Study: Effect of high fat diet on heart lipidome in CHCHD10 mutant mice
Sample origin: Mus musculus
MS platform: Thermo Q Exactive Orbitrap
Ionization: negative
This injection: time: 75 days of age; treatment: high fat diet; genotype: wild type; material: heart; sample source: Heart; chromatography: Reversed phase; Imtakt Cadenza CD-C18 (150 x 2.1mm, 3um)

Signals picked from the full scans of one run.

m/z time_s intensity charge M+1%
320.8870 9 9.7e4 - -
304.9148 65 9.6e4 - -
628.0577 107 2.2e5 - -
806.1343 108 8.0e4 - -
690.0289 108 6.7e4 - -
325.0150 109 4.2e5 - -
560.0810 109 2.3e5 - -
430.9926 109 1.9e5 - -
989.3216 109 1.9e5 - -
325.1850 109 1.7e5 1 17
565.0490 109 1.3e5 1 19
339.2006 109 9.6e4 - -
315.0332 109 8.7e4 - -
555.0873 109 7.8e4 - -
1151.3752 109 7.8e4 1 49
293.1766 109 7.8e4 - -
297.1536 109 7.4e4 - -
662.1024 109 7.4e4 - -
362.8758 109 7.0e4 - -
1035.3279 109 6.3e4 - -
610.1668 109 6.3e4 - -
602.0916 109 5.2e4 - -
248.9222 109 5.1e4 - -
629.1363 109 5.0e4 - -
533.1062 111 6.9e5 1 18
314.0192 111 4.7e5 - -
665.2158 111 4.4e5 1 34
577.0595 111 4.1e5 - -
827.2694 111 4.1e5 1 40
333.0596 111 3.8e5 - -
542.0704 111 3.7e5 1 13
716.0849 111 3.7e5 - -
445.0536 111 3.6e5 1 15
231.9318 111 3.3e5 - -
613.1408 111 2.4e5 - -
311.1695 111 2.1e5 1 15
586.0971 111 2.1e5 - -
544.0761 111 2.1e5 - -
728.1537 111 2.0e5 1 31
717.0660 111 1.9e5 - -
572.1152 111 1.9e5 - -
686.1423 111 1.9e5 1 23
405.0742 111 1.7e5 - -
428.0271 111 1.2e5 - -
611.1444 111 1.1e5 1 21
420.0824 111 1.1e5 - -
403.0552 111 1.1e5 - -
353.0485 111 1.1e5 - -
873.2745 111 1.0e5 - -
772.1805 111 1.0e5 - -
307.0606 111 9.6e4 - -
441.9626 111 9.2e4 - -
571.1305 111 9.0e4 - -
553.1283 111 8.9e4 - -
1466.9757 111 8.4e4 - -
230.1511 111 7.8e4 - -
390.8711 111 7.6e4 - -
233.1552 111 6.0e4 - -
739.0513 111 5.9e4 - -
448.9657 111 5.9e4 - -
431.0348 111 5.7e4 - -
539.1138 111 5.5e4 - -
229.0119 112 6.4e5 - -
298.0699 112 5.8e5 - -
324.0943 112 5.1e5 - -
325.1077 112 4.8e5 - -
711.2211 112 4.7e5 1 35
323.0289 112 4.2e5 - -
298.0242 112 3.4e5 - -
337.0782 112 2.8e5 - -
300.0393 112 2.6e5 - -
732.0571 112 2.4e5 - -
448.1138 112 2.4e5 - -
239.0346 112 2.2e5 - -
254.0343 112 2.0e5 - -
302.0552 112 1.7e5 - -
633.2044 112 1.7e5 - -
582.1917 112 1.5e5 - -
300.0494 112 1.5e5 - -
253.0502 112 1.2e5 - -
236.0238 112 1.2e5 - -
289.0333 112 1.1e5 - -
366.0264 112 1.0e5 - -
322.0452 112 9.9e4 - -
290.1727 112 9.2e4 - -
662.1580 112 9.2e4 - -
733.0400 112 8.3e4 - -
503.1624 113 4.9e5 - -
220.0399 113 3.1e5 - -
225.0995 113 2.9e5 - -
252.0662 113 1.6e5 - -
383.1169 113 1.4e5 - -
1165.9914 113 8.6e4 - -
239.1152 113 7.9e4 - -
571.0633 113 7.8e4 - -
436.0256 113 7.5e4 - -
274.1777 113 5.4e4 - -
1266.9879 113 5.2e4 - -
302.1014 114 6.5e5 - -
242.0802 114 6.4e5 - -
